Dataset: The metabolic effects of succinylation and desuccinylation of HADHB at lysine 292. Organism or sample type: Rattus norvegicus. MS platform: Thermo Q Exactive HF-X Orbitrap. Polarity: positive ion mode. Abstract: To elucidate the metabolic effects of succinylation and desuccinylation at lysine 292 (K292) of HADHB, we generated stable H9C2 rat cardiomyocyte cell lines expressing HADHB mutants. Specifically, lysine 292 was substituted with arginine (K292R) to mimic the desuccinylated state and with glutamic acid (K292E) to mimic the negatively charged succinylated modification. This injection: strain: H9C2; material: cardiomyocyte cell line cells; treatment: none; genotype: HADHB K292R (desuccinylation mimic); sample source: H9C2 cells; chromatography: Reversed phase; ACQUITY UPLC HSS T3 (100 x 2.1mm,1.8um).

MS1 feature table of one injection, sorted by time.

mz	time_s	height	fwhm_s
371.2271	180	4.3e6	6
706.2245	180	2.5e6	14
706.3672	180	2.4e6	11
404.5846	180	1.3e6	5
139.9825	180	6.1e5	20
163.1260	180	5.7e5	7
106.0655	180	5.6e5	33
90.0089	180	5.2e5	5
253.9510	180	5.0e5	5
617.8223	181	4.4e6	12
706.0837	181	2.7e6	11
393.2099	181	2.0e6	6
409.1845	181	1.3e6	5
366.8940	181	9.9e5	5
126.0333	181	9.1e5	103
328.0110	181	6.8e5	66
89.0088	181	6.2e5	8
313.0265	181	6.0e5	7
164.0300	181	5.7e5	9
617.9460	182	5.0e6	14
473.9236	182	2.1e6	7
612.1818	182	1.1e6	29
213.1101	182	1.0e6	11
113.0964	182	9.8e5	91
268.9980	182	9.6e5	89
823.9291	182	8.3e5	12
274.0919	182	7.5e5	41
684.1981	182	6.1e5	7
90.0748	182	5.2e5	5
238.1596	182	4.5e5	7
355.9443	182	5.0e6	6
355.6923	182	4.9e6	7
434.6308	182	2.3e6	5
188.1279	182	1.2e6	7
638.7991	182	1.1e6	3
255.1208	182	9.6e5	4
438.4417	182	9.0e5	5
391.2852	182	6.4e5	22
76.0650	182	6.3e5	25
257.1864	182	5.0e5	3
150.1276	182	4.9e5	5
542.2871	183	4.5e6	6
434.4294	183	3.8e6	7
542.0367	183	3.7e6	7
265.1765	183	3.2e6	29
493.7046	183	2.1e6	5
986.3967	183	1.7e6	5
589.5988	183	1.3e6	11
722.7170	183	1.1e6	5
157.1223	183	7.1e5	47
618.3246	184	2.9e6	14
156.0480	184	6.9e5	4
252.9971	184	6.3e5	17
206.1468	184	5.2e5	7
145.1222	184	5.1e5	30
116.5243	184	4.8e5	5
620.8251	185	1.5e6	5
509.7727	185	9.2e5	5
321.9881	185	7.9e5	13
217.1801	185	7.8e5	58
102.0917	185	4.5e6	328
340.2590	185	1.6e6	6
828.2509	185	1.2e6	7
706.6579	185	1.1e6	9
428.9868	185	8.5e5	7
222.1123	185	7.6e5	69
131.0534	185	6.5e5	35
95.0689	185	6.3e5	57
80.9483	185	4.4e5	6
219.1134	186	5.9e6	5
202.0864	186	3.9e6	6
409.5703	186	2.6e6	5
265.5106	186	1.6e6	17
459.7409	186	1.5e6	5
589.4533	186	1.3e6	14
589.3070	186	1.2e6	10
402.7402	186	1.2e6	5
795.6590	186	8.5e5	5
112.1125	186	6.5e5	17
102.5325	186	4.7e5	12
149.0308	186	4.2e5	11
402.9913	187	1.1e6	5
366.4388	187	8.7e5	5
85.0847	187	7.0e5	42
126.0918	187	5.4e5	5
163.1259	187	5.2e5	7
438.7177	188	4.7e6	6
327.7297	188	4.0e6	6
502.2633	188	2.9e6	5
502.5116	188	2.7e6	5
144.9824	188	2.3e6	130
424.7482	188	1.2e6	8
366.6893	188	1.1e6	5
221.1047	188	1.0e6	5
82.0656	188	5.8e5	34
171.0764	188	4.9e5	19
215.1261	188	4.1e6	10
193.1430	188	1.3e6	11
714.3628	188	7.3e5	4
134.0602	188	7.1e5	6
158.0812	188	5.7e5	32
163.0472	188	4.2e5	10
415.2536	189	2.6e6	7
508.9590	189	1.4e6	5
424.4981	189	1.2e6	11
453.2086	189	8.4e5	5
226.1439	189	6.2e5	4
114.0169	189	5.6e5	11
437.2364	190	1.5e6	6
379.8640	190	1.2e6	5
233.0839	190	8.7e5	7
602.8348	190	7.5e5	5
447.3463	190	6.1e5	18
110.5224	191	3.9e6	225
289.8299	191	1.2e6	5
313.1931	191	1.0e6	18
435.2513	191	9.6e5	5
463.7613	191	8.4e5	7
83.0671	191	8.1e5	5
238.1106	191	7.8e5	4
434.9987	191	7.4e5	5
112.0761	191	6.8e5	66
149.0963	191	6.0e5	17
164.0666	191	5.6e5	7
88.5096	191	5.0e5	24
565.9955	191	4.2e5	8
250.1104	191	7.5e5	7
113.1075	191	5.8e5	37
138.4955	191	5.6e5	7
161.0960	191	4.8e5	10
143.0703	191	4.4e5	3
145.0354	191	4.1e5	6
444.0333	191	4.0e5	6
338.4471	192	7.3e6	6
429.7587	192	2.1e6	9
344.0091	192	1.8e6	14
891.9281	192	1.4e6	4
88.1127	192	6.0e5	20
97.0290	192	5.2e5	6
197.1535	192	4.2e5	4
180.1021	193	6.2e6	5
344.2094	193	2.3e6	11
891.4987	193	2.1e6	6
891.6402	193	1.8e6	5
450.5909	193	1.8e6	5
579.3086	193	1.6e6	6
891.3555	193	1.6e6	5
892.0701	193	1.3e6	6
338.9463	193	1.0e6	5
268.6481	193	8.1e5	4
163.0752	193	5.5e5	14
133.0860	193	4.3e5	4
891.7843	194	2.1e6	4
891.2105	194	1.1e6	4
507.2799	194	6.0e5	4
139.4970	194	4.6e5	5
237.1100	194	4.4e5	5
430.0111	194	1.9e6	14
151.0968	194	1.3e6	186
505.7660	194	1.1e6	5
506.0172	194	1.0e6	5
82.0229	194	4.8e5	8
352.1235	194	4.5e5	8
241.1088	195	3.4e6	6
481.2117	195	1.6e6	5
595.2887	195	1.5e6	6
414.0411	195	8.8e5	8
413.8399	195	8.0e5	5
183.1126	195	5.8e5	4
102.1155	195	5.7e5	11
162.0760	195	5.0e5	9
160.0431	195	4.9e5	7
234.1337	195	4.5e5	16
195.1379	195	4.2e5	9
116.1075	196	5.0e6	6
212.1182	196	2.1e6	5
575.7976	196	1.5e6	5
344.4100	196	1.2e6	11
353.4528	196	7.3e5	8
481.7613	196	7.3e5	5
168.1236	196	6.8e5	17
238.0275	196	5.9e5	17
335.1269	196	5.5e5	3
138.0494	196	5.4e5	20
538.1628	196	5.4e5	10
90.0747	196	4.8e5	7
555.8050	197	2.1e6	6
576.0495	197	2.0e6	5
120.0560	197	1.8e6	5
194.0814	197	1.6e6	7
577.5592	197	1.2e6	5
621.0227	197	1.1e6	5
684.1982	197	8.1e5	26
197.0791	197	7.4e5	14
497.2357	197	7.4e5	4
204.9951	197	1.8e6	192
459.2812	197	1.7e6	5
481.2616	197	1.1e6	7
99.5317	197	8.0e5	72
245.0774	197	5.9e5	20
